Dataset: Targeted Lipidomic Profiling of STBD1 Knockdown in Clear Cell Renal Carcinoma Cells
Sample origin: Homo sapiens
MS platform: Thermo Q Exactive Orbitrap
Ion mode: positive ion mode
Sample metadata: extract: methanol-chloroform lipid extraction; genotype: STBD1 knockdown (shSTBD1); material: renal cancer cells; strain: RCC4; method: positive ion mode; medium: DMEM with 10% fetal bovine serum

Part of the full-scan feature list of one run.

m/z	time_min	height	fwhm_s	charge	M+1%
712.6107	11.32	3.8e4	7	-	-
691.5283	11.35	5.0e5	8	1	49
686.5734	11.35	1.6e5	7	1	47
707.5012	11.35	1.5e5	8	1	50
899.7396	11.35	1.4e5	8	1	60
602.5493	11.35	1.2e5	7	-	-
623.5020	11.35	7.1e4	7	-	-
701.5694	11.35	5.2e4	7	-	-
562.5567	11.35	3.9e4	7	-	-
261.1310	11.35	2.2e4	10	-	-
278.8934	11.38	4.3e4	24	-	-
243.1591	11.38	2.4e4	26	-	-
304.3000	11.38	2.3e4	18	-	-
618.5805	11.40	3.2e5	8	1	36
796.6660	11.40	2.5e5	7	1	52
1135.7931	11.40	1.5e5	8	-	-
778.6560	11.40	1.2e5	8	-	-
838.5917	11.40	1.1e5	13	1	47
783.6098	11.40	8.4e4	10	-	-
666.6398	11.40	6.9e4	7	-	-
834.6233	11.40	5.0e4	7	-	-
834.6713	11.40	3.8e4	10	-	-
854.6639	11.40	3.6e4	23	-	-
414.2700	11.40	2.7e4	28	-	-
704.5595	11.43	5.3e5	8	1	44
850.6714	11.43	4.6e5	11	1	58
828.6931	11.43	1.6e5	8	-	-
864.6072	11.43	1.2e5	13	1	71
726.5408	11.43	1.1e5	8	1	48
535.9425	11.43	7.1e4	28	-	-
748.5286	11.43	6.7e4	8	1	40
681.6879	11.43	4.7e4	37	-	-
854.5803	11.43	4.2e4	13	1	62
906.5793	11.43	3.5e4	10	-	-
233.1900	11.43	2.9e4	32	-	-
932.5948	11.43	2.9e4	16	-	-
859.8100	11.43	2.9e4	45	-	-
239.2005	11.43	2.5e4	26	-	-
272.2584	11.43	2.4e4	14	-	-
792.6330	11.46	2.6e5	6	1	56
